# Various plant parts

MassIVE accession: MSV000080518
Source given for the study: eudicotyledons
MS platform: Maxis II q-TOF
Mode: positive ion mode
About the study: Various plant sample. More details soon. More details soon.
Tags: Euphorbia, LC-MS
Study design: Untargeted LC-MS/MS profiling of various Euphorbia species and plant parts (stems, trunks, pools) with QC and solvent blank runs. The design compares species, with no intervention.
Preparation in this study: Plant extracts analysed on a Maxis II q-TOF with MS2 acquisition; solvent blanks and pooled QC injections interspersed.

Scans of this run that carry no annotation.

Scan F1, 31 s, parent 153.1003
strong (>30%): 72.084 126.091 136.038
medium (5-30%): 111.081 112.005 127.095 130.017 148.027
weak (<5%): 70.979 71.911 72.957 73.084 85.864 91.055 93.075 95.047 102.021 103.925 110.054 112.063 112.084 125.071 126.140 129.019 134.096 135.101 136.073 136.110

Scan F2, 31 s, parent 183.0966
strong (>30%): 153.088 156.138
medium (5-30%): 72.083 95.085 97.968 113.964 123.079 137.093 140.067 141.070 141.079 141.955 147.113 157.140 159.966 165.089 165.111
weak (<5%): 79.027 79.924 84.047 85.072 99.045 109.096 125.077 138.133 147.088 149.082 166.122

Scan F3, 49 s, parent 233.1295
strong (>30%): 233.131
medium (5-30%): 91.056 105.071 117.071 191.086 217.106
weak (<5%): 101.066 106.072 107.088 111.084 118.072 129.071 138.861 141.068 155.060 155.085 156.087 173.082 178.075 179.081 197.113 204.093 205.097 206.105 215.109 215.174 218.108 219.110

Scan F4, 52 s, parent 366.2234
strong (>30%): 156.138 183.147 295.167 313.178
medium (5-30%): 72.083 159.079 171.080 177.090 193.087 211.111 225.127 239.140 253.126 267.173 277.158 285.182 296.169 314.180
weak (<5%): 157.138 184.150 197.132 209.129 215.147 227.111 229.087 239.105 243.134 271.133

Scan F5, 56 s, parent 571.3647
strong (>30%): 294.184
medium (5-30%): 233.131 295.188
weak (<5%): 91.055 105.070 117.072 155.085 191.082 234.134 278.189 296.192

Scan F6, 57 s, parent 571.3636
strong (>30%): 294.184
medium (5-30%): 233.131 295.187
weak (<5%): 91.056 105.071 117.071 234.132 278.189 296.189

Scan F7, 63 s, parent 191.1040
strong (>30%): 119.050 131.085 145.102 173.097
medium (5-30%): 91.053 100.075 105.074 117.069 129.090 132.092 174.083
weak (<5%): 72.061 91.069 92.056 98.917 106.074 112.121 115.034 129.070 133.063 135.110 150.086 155.134 164.099 164.971 172.135 172.895 175.078

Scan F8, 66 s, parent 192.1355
strong (>30%): 119.050 192.137
weak (<5%): 72.048 83.022 91.055 100.073 101.082 105.894 107.970 111.993 119.072 119.085 120.052 121.090 131.083 132.087 133.098 135.115 140.960 145.107 151.069 151.096 156.109 157.097 163.047 173.104 175.075 175.109

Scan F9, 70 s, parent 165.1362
strong (>30%): 124.088 138.128
medium (5-30%): 82.065 83.073 84.083 96.081 110.096 121.102 139.131 148.091
weak (<5%): 83.088 86.061 95.087 97.085 98.978 107.978 109.105 110.112 111.901 120.079 123.116 125.068 136.108 137.098 137.133 147.115 149.069 151.071

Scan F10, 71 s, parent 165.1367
strong (>30%): 124.087 138.128
medium (5-30%): 82.065 83.073 110.098 139.129 165.135
weak (<5%): 82.085 84.081 93.072 97.103 100.073 102.093 106.043 109.105 111.116 117.135 121.073 121.102 123.101 125.073 126.140 133.962 136.115 138.159 147.026 148.085 148.104

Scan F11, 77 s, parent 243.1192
strong (>30%): 113.060 153.053 156.137 183.148
medium (5-30%): 72.081 79.963 109.080 114.096 124.118 145.039 146.118 147.009 169.081 171.066 173.161 176.148 184.152 185.119 186.075 187.186 191.183 198.133 209.155 219.023 220.021 225.155 227.127 227.197

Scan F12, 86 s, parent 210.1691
strong (>30%): 100.102 138.127
medium (5-30%): 91.057 110.107 113.062 150.069 150.932 165.134 168.077 168.942
weak (<5%): 82.067 83.071 84.083 84.103 95.084 96.079 111.114 121.102 132.924 151.061 152.004 154.017 166.138 167.138 175.171 184.179 193.159 194.086

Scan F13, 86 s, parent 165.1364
strong (>30%): 124.087 138.127
medium (5-30%): 82.067 83.076 84.081 107.056 110.096 121.101 123.120 125.071 139.129 148.087 149.067 165.138
weak (<5%): 81.058 84.007 95.074 96.077 106.140 109.047 109.107 110.077 123.977 124.962 138.100 140.972 148.115 149.091

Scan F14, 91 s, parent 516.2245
strong (>30%): 455.203
medium (5-30%): 395.181 456.206 516.228
weak (<5%): 201.125 227.141 229.153 267.176 285.183 295.168 313.183 396.186 433.223 437.238 457.206 514.246

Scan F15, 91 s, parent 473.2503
strong (>30%): 313.179 373.200
medium (5-30%): 83.051 185.130 227.143 255.134 267.176 285.185 295.169 314.183 331.190 374.201 473.251
weak (<5%): 109.065 135.081 161.097 177.093 187.110 199.065 211.145 229.120 229.155 237.127 256.149 273.147 332.189 375.208 413.264

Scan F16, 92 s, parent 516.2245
strong (>30%): 455.202 516.227
medium (5-30%): 395.181 456.205
weak (<5%): 187.108 229.156 257.189 267.171 285.183 295.168 313.178 335.163 396.187 433.222 457.208 458.210 514.250

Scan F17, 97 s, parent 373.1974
strong (>30%): 227.141 255.138 267.176 268.261 285.184 295.169 313.179 373.199
medium (5-30%): 81.073 93.074 154.086 157.100 159.115 160.083 185.084 185.130 199.151 200.124 209.126 209.131 212.125 215.138 228.153 229.156 234.137 257.188 314.184 315.187

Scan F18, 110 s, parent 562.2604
strong (>30%): 267.173 295.168 313.178 527.227
medium (5-30%): 95.013 109.100 135.080 161.097 177.092 187.109 201.124 211.110 211.145 225.124 229.118 239.141 249.161 253.157 255.134 277.159 285.181 296.169 314.180 355.187 373.204 415.208 515.265 528.228

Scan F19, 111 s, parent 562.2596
strong (>30%): 267.171 295.167 313.178 527.226 528.231
medium (5-30%): 95.013 109.100 123.078 147.080 161.097 173.095 177.090 187.110 201.124 211.145 225.123 229.120 239.141 239.178 249.161 268.177 277.157 285.182 296.169 314.188 355.186 373.199 415.212

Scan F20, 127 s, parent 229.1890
strong (>30%): 138.091 156.100 212.159
medium (5-30%): 152.011 155.060 157.106 168.034 174.113 181.122 195.135 229.187
weak (<5%): 71.072 85.065 106.121 109.101 117.016 134.105 139.092 139.111 139.980 140.081 153.125 165.165 165.986 177.131 194.167 195.990 212.098

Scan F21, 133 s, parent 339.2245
strong (>30%): 149.058 167.068 337.101
medium (5-30%): 98.988 107.049 149.133 153.089 161.093 165.086 203.149 209.131 214.048 215.143 218.962 219.159 241.193 247.113 248.133 261.187 266.141 279.187 280.192 281.165 286.821 296.282 323.199 337.060 339.220

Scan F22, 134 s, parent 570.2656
strong (>30%): 106.029 109.101 124.039 191.106 267.173 295.167 570.270
medium (5-30%): 135.079 149.095 161.095 177.089 209.127 213.124 225.126 239.142 239.176 249.161 253.121 277.157 285.185 296.168 313.177 314.137 327.194 355.187 373.198 538.243 539.242

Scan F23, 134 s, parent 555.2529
strong (>30%): 495.235 496.237 555.256
medium (5-30%): 124.039 395.181 497.241
weak (<5%): 109.103 177.090 335.160 396.185 435.215 495.331 553.239

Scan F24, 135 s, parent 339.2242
strong (>30%): 149.062 167.072 248.126 266.141
medium (5-30%): 100.077 125.096 135.117 141.102 149.129 168.096 173.154 184.085 194.119 201.169 202.124 207.059 211.119 246.042 254.911 255.174 258.149 277.222 279.157 280.161 296.145 303.302 303.967 321.216

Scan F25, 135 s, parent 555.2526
strong (>30%): 495.235 496.238 555.258
medium (5-30%): 124.038 395.181 497.241
weak (<5%): 109.101 177.090 335.160 396.186

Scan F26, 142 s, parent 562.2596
strong (>30%): 433.220
medium (5-30%): 83.052 109.101 135.083 147.081 149.095 177.090 187.111 225.162 227.142 229.118 229.159 257.157 257.185 267.172 277.160 285.181 295.168 313.178 314.183 331.187 373.200 434.224 515.261
weak (<5%): 121.100 201.126 253.157 435.231

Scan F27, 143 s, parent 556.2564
strong (>30%): 495.235 496.238
medium (5-30%): 395.181 497.241 556.259
weak (<5%): 109.102 177.091 396.186 435.210

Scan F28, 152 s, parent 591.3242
strong (>30%): 83.051 177.090 201.125 229.123 267.171 285.182 295.168 313.177 355.187 515.262
medium (5-30%): 109.102 121.099 161.096 173.094 183.117 187.108 211.119 211.132 217.116 229.157 239.142 249.162 277.158 329.171 373.198 415.211 471.237 473.250

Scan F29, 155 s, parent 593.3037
strong (>30%): 267.172 285.179 295.166 313.179 373.198 475.229
medium (5-30%): 119.085 161.099 173.131 187.111 189.127 201.123 207.111 215.107 225.124 225.161 229.121 229.155 239.145 239.179 257.157 257.190 268.174 314.182 331.191 355.194 415.214 476.233

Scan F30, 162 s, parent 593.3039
strong (>30%): 267.173 285.184 295.167 313.177 475.229
medium (5-30%): 161.095 201.127 213.129 217.119 225.125 225.161 229.120 229.159 239.143 239.176 243.134 249.159 253.159 257.152 268.177 277.157 314.181 327.196 331.191 355.187 373.199 415.211 476.232

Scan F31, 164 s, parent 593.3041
strong (>30%): 267.172 285.183 295.168 313.178 475.232
medium (5-30%): 161.094 187.112 201.126 213.124 225.125 225.166 229.123 229.159 239.143 239.178 243.136 249.164 253.160 255.138 257.156 257.185 277.159 314.180 331.189 355.191 373.200 415.212 476.228

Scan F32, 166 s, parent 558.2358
strong (>30%): 497.215 498.218
medium (5-30%): 295.169 313.178 437.194 499.221 558.239
weak (<5%): 135.081 161.097 177.090 201.127 225.129 243.102 253.160 267.173 277.157 283.167 285.180 311.165 314.182 331.191 355.190 373.199 377.171 431.209 438.200 475.233 515.227

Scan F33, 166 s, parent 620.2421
strong (>30%): 560.224 561.226 620.246
medium (5-30%): 106.030 124.039 146.020 149.095 161.094 249.159 267.170 285.187 295.168 313.178 355.193 373.204 437.190 475.233 476.234 497.212 498.213 562.234
weak (<5%): 211.109 213.125 253.121 277.154 296.166 415.210 538.247

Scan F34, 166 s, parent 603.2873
strong (>30%): 94.030 124.039 125.043 161.094 265.156 267.175 285.185 293.153 295.165 311.164 313.178 353.170 526.245 527.247
medium (5-30%): 126.044 197.134 225.127 239.181 249.164 253.154 268.175 275.141 277.156 283.165 294.158 296.169 354.180 355.186

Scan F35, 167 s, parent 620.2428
strong (>30%): 560.226 561.228 620.246
medium (5-30%): 106.031 124.040 146.021 161.095 166.053 249.163 267.172 285.185 295.167 313.178 355.186 373.200 377.172 437.192 475.230 476.228 497.214 498.220 562.228
weak (<5%): 197.133 237.128 239.141 268.177 277.158 296.170

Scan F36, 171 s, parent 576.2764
strong (>30%): 95.014 225.126 267.173 277.157 295.169 313.179 327.194 355.189 527.227 528.231
medium (5-30%): 145.100 149.096 161.095 191.108 197.132 209.131 225.162 239.143 239.177 249.163 253.158 268.177 285.183 296.171 314.181 373.201 387.214 415.209

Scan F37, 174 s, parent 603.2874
strong (>30%): 94.030 267.172 295.168 313.179 526.243
medium (5-30%): 161.094 177.088 187.111 199.110 211.111 225.125 229.122 229.155 239.140 239.178 249.157 253.158 277.156 285.185 293.156 296.172 314.181 331.187 353.176 355.188 373.203 466.223 527.250

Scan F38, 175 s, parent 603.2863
strong (>30%): 94.030 267.173 285.183 295.167 313.179 526.245 527.248
medium (5-30%): 149.095 161.094 173.097 187.111 197.130 201.124 211.112 225.127 229.158 239.143 239.181 249.161 253.156 255.136 277.157 293.151 296.174 314.180 355.190 373.200 466.226

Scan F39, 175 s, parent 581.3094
strong (>30%): 83.051 409.197 463.233 503.266 521.215 522.218
medium (5-30%): 85.066 149.094 177.089 191.106 209.120 213.125 219.101 255.137 267.174 283.168 295.168 301.177 311.161 325.176 329.172 343.187 403.211 410.202 431.204 464.238 471.236 504.266

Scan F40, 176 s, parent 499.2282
strong (>30%): 95.015 267.172 295.167 313.174 327.193 439.214 497.221 499.232
medium (5-30%): 151.076 183.117 187.111 211.112 225.127 226.131 239.146 243.144 253.120 268.177 278.165 285.184 296.173 299.198 309.184 314.181 345.210 387.216 437.197 440.201

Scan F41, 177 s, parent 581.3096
strong (>30%): 83.051 283.168 311.163 329.174 409.198 463.231 503.263 521.215 522.217
medium (5-30%): 85.067 149.095 177.090 191.106 241.122 255.135 265.156 293.153 297.183 301.178 312.166 325.178 343.188 403.209 410.200 431.205 464.234 471.238 504.263

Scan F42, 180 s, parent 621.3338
strong (>30%): 95.016 115.041 161.095 161.136 195.111 207.111 211.146 225.123 249.162 267.173 277.152 295.167 313.181 327.194 409.192 521.208 527.224 581.227
medium (5-30%): 95.048 106.027 149.093 159.075 271.166 286.177 387.220 415.213 449.135 547.260

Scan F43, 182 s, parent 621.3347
strong (>30%): 88.079 135.078 161.098 177.090 189.089 229.121 229.159 240.149 265.162 267.172 268.182 295.167 313.185 410.200 521.211 528.233 581.232 581.289
medium (5-30%): 149.092 201.124 227.141 231.101 257.150 269.196 296.164 431.198 493.209 581.297

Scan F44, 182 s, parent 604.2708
strong (>30%): 95.014 267.173 277.157 285.184 295.167 313.178 527.227
medium (5-30%): 161.095 173.093 187.110 197.134 201.127 211.112 213.127 225.124 229.157 239.142 249.162 253.156 257.187 268.178 296.172 314.183 331.188 355.189 373.201 415.212 528.230

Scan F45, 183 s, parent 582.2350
strong (>30%): 409.198 521.215 522.218
medium (5-30%): 85.067 149.095 191.105 239.142 267.173 410.200 523.221 582.235
weak (<5%): 83.051 107.085 135.005 135.080 177.092 192.113 197.131 209.123 219.100 251.125 295.171 311.160 343.186 349.175 411.204 463.230 503.262

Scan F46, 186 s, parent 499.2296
strong (>30%): 95.014 225.127 267.173 285.181 295.168 313.177 327.192
medium (5-30%): 147.082 211.108 225.157 226.130 239.140 239.175 241.156 243.133 249.162 253.157 255.132 268.177 271.170 277.157 296.168 299.201 345.201 387.215 407.184 497.253 499.228

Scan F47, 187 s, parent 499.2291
strong (>30%): 95.014 225.127 267.173 295.169 327.193
medium (5-30%): 151.075 197.131 215.141 225.165 226.133 239.146 239.179 243.138 249.158 253.122 253.157 268.176 269.154 277.157 285.182 299.200 313.177 314.182 328.197 345.203 387.219 497.250 499.229

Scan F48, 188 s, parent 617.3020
strong (>30%): 88.077 267.173 295.164 313.182 395.187 495.229 496.239 555.258 556.261 557.258
medium (5-30%): 86.099 124.044 135.078 161.095 175.111 175.129 191.102 201.124 209.127 217.113 271.177 309.180 327.191 335.157 395.213 396.179 455.209 527.227

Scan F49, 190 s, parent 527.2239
strong (>30%): 161.095 267.171 295.170 313.178 355.187 527.229
medium (5-30%): 95.015 123.079 135.081 159.116 173.095 177.093 211.109 211.144 225.125 225.160 229.119 229.156 239.140 249.162 253.154 277.155 285.186 296.181 314.186 356.193 373.202 415.210

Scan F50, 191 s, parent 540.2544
strong (>30%): 124.039 269.189 297.185 315.194 540.262
medium (5-30%): 106.029 109.065 121.104 135.079 149.098 157.118 161.097 171.116 173.095 175.108 175.151 199.110 213.129 215.141 227.141 241.121 241.162 251.181 255.136 279.173 287.199 298.184 357.205

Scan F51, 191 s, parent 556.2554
strong (>30%): 495.235 496.239
medium (5-30%): 393.166 394.175 395.179 453.189 454.192 455.200 473.251 497.243 554.245 556.257
weak (<5%): 83.051 201.124 215.144 267.175 285.180 295.166 311.158 313.179 366.175 396.183 437.231 456.204 474.263 495.301 498.244 553.247
